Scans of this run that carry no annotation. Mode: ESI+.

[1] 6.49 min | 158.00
{55.9351, 0.03}
{57.0706, 0.03}
{74.9381, 0.36}
{75.9359, 0.02}
{76.9335, 0.15}
{78.9976, 0.08}
{92.9485, 0.11}
{94.9439, 0.05}
{97.0079, 0.14}
{102.0916, 0.11}
{106.9922, 0.38}
{115.9643, 1.00}
{116.9606, 0.04}
{117.9597, 0.45}
{125.0026, 0.40}
{128.9508, 0.04}
{133.9746, 0.16}
{135.9700, 0.08}

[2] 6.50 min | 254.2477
{55.0549, 0.26}
{57.0706, 0.50}
{67.0548, 0.13}
{69.0705, 0.76}
{71.0860, 0.29}
{72.0812, 0.10}
{81.0704, 0.41}
{83.0495, 0.06}
{83.0860, 1.00}
{85.1015, 0.15}
{86.0605, 0.09}
{93.0704, 0.15}
{95.0859, 0.33}
{97.0651, 0.23}
{97.1015, 0.61}
{100.0760, 0.27}
{107.0858, 0.19}
{109.1014, 0.17}
{111.0807, 0.16}
{111.1170, 0.19}
{114.0915, 0.25}
{121.1012, 0.24}
{123.1168, 0.12}
{125.0962, 0.17}
{128.1073, 0.14}
{135.1166, 0.31}
{137.1324, 0.08}
{139.1116, 0.10}
{142.1227, 0.05}
{149.1324, 0.20}
{153.1273, 0.04}
{163.1478, 0.13}
{212.2366, 0.07}
{219.2107, 0.19}
{237.2210, 0.10}
{254.2474, 0.20}

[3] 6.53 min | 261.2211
{55.0550, 0.16}
{57.0706, 0.09}
{67.0549, 0.55}
{69.0705, 0.21}
{79.0548, 0.59}
{81.0704, 0.80}
{83.0861, 0.17}
{85.0654, 0.07}
{91.0547, 0.21}
{93.0704, 1.00}
{95.0860, 0.68}
{97.0652, 0.08}
{99.0808, 0.10}
{105.0702, 0.25}
{107.0859, 0.86}
{109.1015, 0.34}
{117.0701, 0.10}
{119.0858, 0.26}
{121.1014, 0.97}
{123.1170, 0.13}
{131.0857, 0.25}
{133.1013, 0.30}
{135.1169, 0.83}
{145.1013, 0.29}
{147.1169, 0.29}
{149.1325, 0.65}
{159.1169, 0.22}
{161.1324, 0.31}
{163.1481, 0.54}
{173.1327, 0.23}
{175.1481, 0.12}
{177.1638, 0.15}
{187.1480, 0.19}
{215.1795, 0.08}
{243.2107, 0.63}
{261.2213, 0.78}

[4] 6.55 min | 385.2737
{55.0548, 0.12}
{57.0341, 0.36}
{57.0705, 0.23}
{59.0498, 0.36}
{65.9108, 0.16}
{67.0548, 0.31}
{69.0704, 0.33}
{79.0546, 0.31}
{81.0705, 0.75}
{83.0859, 0.10}
{91.0546, 0.29}
{93.0702, 0.65}
{95.0859, 1.00}
{97.0652, 0.27}
{105.0702, 0.83}
{107.0857, 0.61}
{109.1014, 0.66}
{114.0917, 0.09}
{119.0858, 0.78}
{121.1013, 0.47}
{123.1170, 0.28}
{131.0856, 0.31}
{133.1012, 0.49}
{135.1171, 0.22}
{145.1011, 0.44}
{147.1169, 0.33}
{149.0599, 0.47}
{149.1327, 0.22}
{159.1172, 0.33}
{161.1323, 0.59}
{163.1483, 0.25}
{173.1329, 0.24}
{175.1482, 0.34}
{185.1322, 0.12}
{199.1487, 0.11}
{213.1632, 0.12}

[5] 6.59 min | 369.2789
{55.0549, 0.16}
{67.0548, 0.23}
{69.0705, 0.64}
{81.0704, 0.71}
{83.0860, 0.22}
{93.0703, 0.36}
{95.0859, 1.00}
{97.1016, 0.29}
{105.0702, 0.27}
{107.0858, 0.44}
{109.1015, 0.82}
{111.1170, 0.23}
{119.0857, 0.31}
{121.1014, 0.46}
{123.1169, 0.32}
{131.0854, 0.19}
{133.1014, 0.34}
{135.1169, 0.32}
{137.1328, 0.19}
{145.1012, 0.31}
{147.1169, 0.50}
{149.0599, 0.19}
{149.1327, 0.29}
{157.1013, 0.17}
{159.1168, 0.32}
{161.1327, 0.33}
{171.1171, 0.22}
{173.1326, 0.18}
{187.1482, 0.16}
{199.1482, 0.18}
{203.1795, 0.16}
{213.1635, 0.47}
{227.1797, 0.20}
{259.1689, 0.25}
{323.2732, 0.59}
{369.2786, 0.35}

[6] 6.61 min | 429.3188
{57.0706, 0.03}
{64.0036, 0.02}
{64.0073, 0.04}
{69.0704, 0.01}
{71.0860, 0.01}
{81.0702, 0.01}
{85.1016, 0.01}
{95.0858, 0.01}
{97.1013, 0.01}
{109.1013, 0.01}
{165.0905, 0.03}
{167.0706, 0.01}
{261.1310, 0.01}
{309.2774, 0.03}
{310.3116, 0.01}
{311.2943, 0.20}
{312.2970, 0.01}
{325.3301, 0.02}
{429.3186, 1.00}

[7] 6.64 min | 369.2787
{55.0548, 0.16}
{57.0705, 0.15}
{63.9261, 0.36}
{67.0548, 0.16}
{69.0705, 0.52}
{81.0703, 0.69}
{83.0860, 0.18}
{93.0702, 0.31}
{95.0859, 1.00}
{97.1015, 0.24}
{105.0703, 0.24}
{107.0858, 0.43}
{109.1014, 0.68}
{119.0857, 0.22}
{121.1013, 0.30}
{123.1169, 0.29}
{131.0853, 0.31}
{133.1015, 0.23}
{135.1169, 0.30}
{137.1327, 0.17}
{145.1012, 0.24}
{147.1167, 0.30}
{149.0594, 0.28}
{149.1322, 0.25}
{159.1168, 0.22}
{161.1322, 0.23}
{171.1167, 0.15}
{173.1327, 0.16}
{175.1476, 0.16}
{187.1479, 0.14}
{199.1480, 0.13}
{213.1637, 0.27}
{259.1688, 0.14}
{271.2418, 0.14}
{323.2723, 0.37}
{369.2782, 0.29}

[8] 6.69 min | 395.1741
{57.0704, 0.04}
{69.0704, 0.02}
{96.0810, 0.02}
{98.0967, 1.00}
{107.0860, 0.02}
{182.1539, 0.16}
{293.1070, 0.02}
{294.0913, 0.02}
{311.1166, 0.53}
{312.1209, 0.04}
{395.1745, 0.03}

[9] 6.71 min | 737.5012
{63.9636, 0.12}
{69.0704, 0.01}
{244.2858, 0.01}
{296.7186, 0.01}
{304.3388, 0.01}
{457.2151, 0.01}
{737.5013, 1.00}

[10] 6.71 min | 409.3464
{69.0705, 0.12}
{81.0703, 0.37}
{93.0703, 0.21}
{95.0859, 0.56}
{107.0857, 0.36}
{109.1013, 0.31}
{119.0855, 0.19}
{121.1012, 0.27}
{123.1170, 0.14}
{133.1010, 0.26}
{135.1169, 0.27}
{137.1325, 0.13}
{145.1013, 0.14}
{147.1166, 0.47}
{149.1323, 0.78}
{159.1167, 0.13}
{161.1326, 0.14}
{163.1479, 1.00}
{173.1328, 0.14}
{175.1480, 0.21}
{177.1635, 0.28}
{187.1479, 0.18}
{189.1636, 0.31}
{201.1636, 0.14}
{203.1792, 0.36}
{215.1788, 0.38}
{227.1795, 0.18}
{229.1945, 0.26}
{241.1948, 0.35}
{243.2106, 0.21}
{255.2106, 0.54}
{257.2260, 0.14}
{269.2259, 0.34}
{285.2212, 0.18}
{391.3349, 0.15}
{409.3459, 0.58}

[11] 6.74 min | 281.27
{55.0549, 0.34}
{57.0706, 0.32}
{67.0548, 0.51}
{69.0705, 0.82}
{71.0861, 0.16}
{81.0704, 0.91}
{83.0860, 0.72}
{86.0605, 0.11}
{91.0547, 0.11}
{93.0703, 0.21}
{95.0859, 1.00}
{97.0650, 0.15}
{97.1015, 0.53}
{100.0760, 0.19}
{105.0701, 0.14}
{107.0858, 0.20}
{109.1014, 0.68}
{110.1045, 0.10}
{111.0807, 0.13}
{111.1171, 0.14}
{114.0915, 0.19}
{119.0856, 0.19}
{121.1013, 0.24}
{123.1169, 0.29}
{128.1072, 0.11}
{133.1012, 0.25}
{135.1167, 0.19}
{137.1323, 0.15}
{147.1166, 0.19}
{149.1325, 0.18}
{161.1322, 0.18}
{163.1481, 0.14}
{175.1479, 0.12}
{245.2261, 0.27}
{246.2294, 0.12}
{263.2364, 0.22}

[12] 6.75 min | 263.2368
{55.0550, 0.07}
{57.0706, 0.13}
{67.0548, 0.64}
{69.0704, 0.19}
{71.0861, 0.08}
{79.0546, 0.12}
{81.0704, 0.93}
{83.0860, 0.19}
{85.0653, 0.08}
{85.1017, 0.06}
{91.0545, 0.11}
{93.0702, 0.20}
{95.0859, 1.00}
{97.0652, 0.07}
{97.1016, 0.11}
{99.0808, 0.10}
{105.0702, 0.09}
{107.0858, 0.17}
{109.1014, 0.69}
{111.0809, 0.06}
{113.0961, 0.06}
{119.0858, 0.12}
{121.1012, 0.22}
{123.1170, 0.29}
{133.1011, 0.20}
{135.1167, 0.16}
{137.1322, 0.13}
{147.1167, 0.20}
{149.1324, 0.12}
{151.1477, 0.08}
{161.1323, 0.15}
{163.1481, 0.10}
{165.1637, 0.07}
{175.1480, 0.10}
{245.2265, 0.25}
{263.2367, 0.32}

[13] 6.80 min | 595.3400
{255.0519, 0.02}
{303.0886, 0.02}
{309.0992, 0.02}
{450.2451, 0.02}
{480.2162, 0.22}
{481.2156, 0.03}
{494.2337, 0.07}
{495.2400, 0.36}
{496.2473, 0.20}
{497.2522, 0.03}
{511.2713, 0.76}
{512.2743, 0.11}
{513.2513, 0.07}
{513.2822, 0.05}
{514.2579, 0.02}
{529.2822, 1.00}
{530.2853, 0.15}
{531.2975, 0.51}
{532.3012, 0.06}
{552.2980, 0.03}
{571.3275, 0.05}

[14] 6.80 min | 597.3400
{89.0602, 0.08}
{480.2124, 0.03}
{481.2194, 0.14}
{482.2121, 0.22}
{483.2121, 0.04}
{495.2341, 0.06}
{496.2407, 0.22}
{497.2382, 0.45}
{498.2436, 0.22}
{511.2694, 0.07}
{512.2751, 0.35}
{513.2677, 0.77}
{514.2630, 0.13}
{515.2490, 0.07}
{529.2770, 0.06}
{530.2858, 0.47}
{531.2787, 1.00}
{532.2943, 0.31}
{533.2943, 0.46}
{534.2943, 0.06}

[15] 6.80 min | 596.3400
{116.9718, 0.03}
{255.0526, 0.03}
{303.0885, 0.04}
{465.2650, 0.03}
{480.2162, 0.29}
{481.2184, 0.13}
{482.2119, 0.06}
{494.2319, 0.07}
{495.2401, 0.42}
{496.2456, 0.39}
{497.2462, 0.18}
{498.2461, 0.06}
{511.2713, 0.76}
{512.2740, 0.39}
{513.2674, 0.33}
{514.2882, 0.05}
{515.2562, 0.04}
{529.2822, 1.00}
{530.2853, 0.55}
{531.2917, 0.68}
{532.3017, 0.26}
{533.2935, 0.14}
{573.3227, 0.02}

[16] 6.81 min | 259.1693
{81.0704, 0.04}
{93.0702, 0.04}
{95.0858, 0.06}
{105.0702, 0.06}
{107.0861, 0.07}
{117.9597, 0.03}
{119.0858, 0.08}
{121.1014, 0.03}
{131.0859, 0.08}
{133.1016, 0.07}
{143.0856, 0.07}
{145.1012, 0.12}
{147.0806, 0.03}
{157.1015, 0.12}
{159.1171, 0.04}
{161.0961, 0.04}
{171.1169, 0.18}
{173.1325, 0.04}
{175.1118, 0.52}
{176.1154, 0.03}
{177.0906, 0.05}
{185.1330, 0.06}
{213.1639, 1.00}
{214.1675, 0.09}
{231.1752, 0.07}
{235.8961, 0.04}
{259.1697, 0.16}

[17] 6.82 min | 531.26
{57.0456, 0.01}
{57.0706, 0.01}
{69.0705, 0.01}
{79.8857, 0.01}
{89.0607, 0.01}
{95.0859, 0.02}
{117.9454, 0.01}
{129.0529, 0.01}
{142.9388, 0.11}
{239.0869, 0.01}
{265.1031, 0.01}
{411.3083, 0.25}
{412.3113, 0.02}
{427.3098, 0.01}
{451.2997, 0.07}
{531.2586, 1.00}

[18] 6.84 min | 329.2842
{55.0548, 0.20}
{57.0705, 0.26}
{67.0548, 0.22}
{69.0705, 0.46}
{75.0266, 0.53}
{81.0704, 0.88}
{83.0859, 0.29}
{93.0371, 0.41}
{93.0703, 0.46}
{95.0859, 1.00}
{97.1016, 0.21}
{99.0807, 0.20}
{105.0700, 0.32}
{107.0859, 0.75}
{109.1014, 0.91}
{113.0961, 0.26}
{119.0855, 0.42}
{121.1014, 0.73}
{123.1169, 0.31}
{133.1011, 0.55}
{135.1168, 0.58}
{145.1012, 0.30}
{147.1169, 0.58}
{149.1324, 0.37}
{159.1166, 0.36}
{161.1326, 0.57}
{163.1481, 0.31}
{173.1324, 0.48}
{175.1480, 0.31}
{187.1483, 0.32}
{189.1637, 0.56}
{201.1638, 0.25}
{203.1793, 0.30}
{215.1794, 0.21}
{255.2099, 0.19}
{329.2828, 0.19}

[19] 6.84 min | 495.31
{57.0706, 0.06}
{66.0725, 0.02}
{71.0859, 0.04}
{74.9221, 0.02}
{81.0703, 0.04}
{85.1016, 0.03}
{89.0602, 0.28}
{95.0859, 0.04}
{177.1111, 0.03}
{395.2183, 1.00}
{396.2209, 0.15}
{463.2802, 0.14}
{495.3032, 0.03}

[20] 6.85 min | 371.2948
{57.0705, 0.25}
{67.0550, 0.34}
{69.0705, 0.61}
{81.0704, 0.88}
{83.0860, 0.18}
{89.0600, 0.32}
{93.0702, 0.40}
{95.0858, 1.00}
{105.0699, 0.32}
{107.0858, 0.50}
{109.1015, 0.85}
{119.0858, 0.36}
{121.1013, 0.48}
{123.1171, 0.27}
{131.0857, 0.35}
{133.1012, 0.50}
{135.1168, 0.55}
{145.1012, 0.39}
{147.0806, 0.20}
{147.1169, 0.30}
{149.1325, 0.26}
{159.1172, 0.43}
{161.1323, 0.23}
{173.1326, 0.32}
{185.1326, 0.23}
{187.1483, 0.23}
{199.1478, 0.23}
{201.1642, 0.18}
{213.1638, 0.25}
{215.1794, 0.16}
{227.1799, 0.18}
{268.2637, 0.34}
{283.2635, 0.23}
{325.2877, 0.19}
{353.2834, 0.78}
{371.2927, 0.19}

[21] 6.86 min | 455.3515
{81.0703, 0.15}
{93.0702, 0.11}
{95.0858, 0.17}
{105.0700, 0.07}
{107.0855, 0.12}
{109.1013, 0.16}
{119.0857, 0.18}
{121.1016, 0.10}
{123.1169, 0.06}
{125.0597, 0.07}
{133.1013, 0.23}
{135.1167, 0.21}
{139.0755, 0.06}
{147.1169, 0.12}
{149.1326, 0.07}
{161.1324, 0.08}
{163.1477, 0.11}
{165.0910, 0.18}
{175.1115, 0.10}
{189.1635, 0.81}
{191.1066, 0.07}
{203.1792, 0.06}
{205.1582, 0.07}
{207.1741, 0.88}
{208.1776, 0.06}
{215.1432, 0.25}
{229.1585, 1.00}
{230.1621, 0.10}
{231.1741, 0.17}
{233.1534, 0.39}
{243.1743, 0.07}
{247.1689, 0.36}
{283.2040, 0.06}
{419.3286, 0.07}
{437.3408, 0.30}
{438.3411, 0.06}

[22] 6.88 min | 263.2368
{55.0550, 0.10}
{57.0706, 0.14}
{67.0548, 0.67}
{69.0704, 0.23}
{71.0861, 0.09}
{79.0546, 0.13}
{81.0703, 1.00}
{83.0860, 0.24}
{85.0651, 0.07}
{91.0546, 0.08}
{93.0703, 0.24}
{95.0858, 0.96}
{97.0651, 0.09}
{97.1014, 0.12}
{99.0806, 0.08}
{105.0701, 0.10}
{107.0858, 0.17}
{109.1014, 0.59}
{111.0806, 0.06}
{119.0856, 0.13}
{121.1013, 0.20}
{123.1168, 0.26}
{133.1011, 0.19}
{135.1169, 0.14}
{137.1325, 0.10}
{147.1170, 0.14}
{149.1322, 0.11}
{151.1480, 0.07}
{161.1324, 0.18}
{163.1481, 0.11}
{165.1637, 0.07}
{175.1475, 0.10}
{202.8947, 0.05}
{220.9060, 0.05}
{245.2263, 0.21}
{263.2368, 0.20}

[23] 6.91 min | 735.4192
{179.0421, 0.02}
{181.0712, 0.04}
{237.0844, 0.02}
{253.0792, 0.05}
{314.1859, 0.02}
{370.1992, 0.03}
{371.2067, 0.02}
{400.2055, 0.02}
{441.2356, 0.15}
{442.2415, 0.02}
{457.2311, 1.00}
{458.2348, 0.08}
{471.2117, 0.04}
{472.2172, 0.04}
{499.2409, 0.04}
{513.2572, 0.04}
{514.2637, 0.06}
{678.3483, 0.03}
{679.3563, 0.10}
{717.4113, 0.02}
{735.4188, 0.45}

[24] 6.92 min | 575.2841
{142.9385, 0.04}
{195.0610, 0.01}
{239.0865, 0.03}
{265.1013, 0.02}
{455.3342, 0.36}
{456.3361, 0.04}
{471.3298, 0.02}
{495.3270, 0.09}
{575.2811, 1.00}

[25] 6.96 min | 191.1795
{55.0550, 0.06}
{57.0707, 0.04}
{67.0548, 0.02}
{69.0705, 0.24}
{79.0548, 0.03}
{81.0704, 0.10}
{83.0861, 0.14}
{93.0704, 0.19}
{95.0860, 0.67}
{96.0894, 0.02}
{97.1016, 0.09}
{107.0859, 0.35}
{108.0893, 0.02}
{109.1015, 0.31}
{111.1173, 0.02}
{121.1014, 0.70}
{122.1050, 0.04}
{123.1170, 0.06}
{135.1169, 0.58}
{136.1204, 0.04}
{149.1327, 0.16}
{163.0278, 0.02}
{163.1481, 0.02}
{191.1795, 1.00}

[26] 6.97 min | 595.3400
{245.0471, 0.07}
{261.0777, 0.13}
{262.0862, 0.25}
{263.0920, 0.07}
{277.1092, 0.04}
{280.0963, 0.21}
{281.1051, 0.10}
{290.0927, 0.05}
{291.0973, 0.04}
{294.0762, 0.47}
{295.0800, 0.04}
{313.1459, 0.04}
{418.1800, 0.04}
{432.1941, 0.04}
{433.2025, 0.05}
{436.2285, 0.07}
{447.2164, 0.07}
{448.2256, 0.04}
{449.2349, 0.29}
{450.2424, 0.22}
{451.2513, 0.23}
{452.2536, 0.06}
{463.2491, 0.11}
{465.2665, 0.71}
{466.2710, 0.12}
{467.2826, 1.00}
{468.2862, 0.15}
{483.2781, 0.05}
{491.2563, 0.16}
{495.2885, 0.05}
{496.2476, 0.04}
{511.2715, 0.15}
{513.2925, 0.06}
{529.2839, 0.07}
{531.2982, 0.31}
{532.2998, 0.05}

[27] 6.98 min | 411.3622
{55.0549, 0.05}
{67.0549, 0.07}
{69.0705, 0.13}
{79.0548, 0.06}
{81.0704, 0.40}
{83.0860, 0.10}
{93.0703, 0.26}
{95.0860, 0.99}
{97.1016, 0.06}
{105.0702, 0.16}
{107.0858, 0.60}
{109.1015, 0.49}
{119.0858, 0.24}
{121.1014, 0.63}
{123.1170, 0.26}
{133.1013, 0.20}
{135.1169, 0.41}
{137.1325, 0.09}
{147.1168, 0.20}
{149.1325, 0.61}
{159.1169, 0.09}
{161.1324, 0.29}
{163.1481, 1.00}
{173.1325, 0.08}
{175.1482, 0.34}
{177.1638, 0.43}
{179.1427, 0.08}
{187.1481, 0.18}
{189.1638, 0.53}
{191.1796, 0.21}
{201.1639, 0.08}
{203.1795, 0.42}
{215.1791, 0.10}
{217.1955, 0.08}
{231.2106, 0.14}
{411.3627, 0.14}

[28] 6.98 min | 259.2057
{55.0550, 0.07}
{69.0705, 0.27}
{71.0497, 0.20}
{81.0704, 0.11}
{83.0861, 0.08}
{85.0653, 0.26}
{93.0703, 0.09}
{95.0860, 0.16}
{105.0701, 0.10}
{107.0859, 0.17}
{109.1016, 0.17}
{111.0810, 0.09}
{119.0858, 0.39}
{121.1015, 0.16}
{123.1170, 0.27}
{131.0857, 0.08}
{133.1013, 0.26}
{135.0805, 0.12}
{135.1167, 0.08}
{145.1013, 0.29}
{147.1169, 0.15}
{157.1013, 0.14}
{159.1168, 0.32}
{161.1325, 0.28}
{171.1169, 0.18}
{173.1325, 0.13}
{175.1128, 0.12}
{175.1482, 1.00}
{176.1531, 0.09}
{185.1328, 0.20}
{189.1273, 0.07}
{199.1483, 0.08}
{201.1639, 0.36}
{203.1429, 0.14}
{241.1947, 0.15}
{259.2057, 0.42}

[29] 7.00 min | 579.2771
{63.9015, 0.04}
{63.9053, 0.10}
{83.0107, 0.05}
{107.0469, 0.06}
{123.0418, 0.02}
{137.0207, 0.23}
{151.0365, 1.00}
{165.0517, 0.05}
{211.0572, 0.08}
{229.1564, 0.06}
{275.1613, 0.07}
{277.1399, 0.04}
{279.0821, 0.04}
{309.0929, 0.07}
{311.1086, 0.04}
{357.2040, 0.04}
{545.2740, 0.07}
{547.2516, 0.03}

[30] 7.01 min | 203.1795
{55.0549, 0.05}
{57.0705, 0.03}
{63.9098, 0.10}
{67.0548, 0.05}
{69.0705, 0.10}
{79.0546, 0.03}
{81.0704, 0.19}
{83.0861, 0.06}
{84.9601, 0.04}
{91.0547, 0.06}
{93.0704, 0.09}
{95.0860, 0.46}
{105.0702, 0.39}
{107.0859, 0.21}
{109.1015, 0.30}
{119.0857, 0.44}
{120.0893, 0.03}
{121.1013, 0.19}
{123.1171, 0.07}
{133.1013, 0.54}
{135.1170, 0.05}
{145.1015, 0.05}
{147.1168, 0.96}
{148.1200, 0.07}
{159.1168, 0.02}
{160.1243, 0.04}
{161.1325, 0.32}
{175.1480, 0.12}
{203.1795, 1.00}

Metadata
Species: Euphorbiaceae
MS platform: Q-Exactive Plus
Preparation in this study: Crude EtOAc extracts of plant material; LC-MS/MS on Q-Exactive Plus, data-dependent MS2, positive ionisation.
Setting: New Caledonia
Material: plant crude extract
Method: Q-Exactive Plus, ddMS2, positive mode
Extract: ethyl acetate
Project: New Caledonian Euphorbiaceae part2
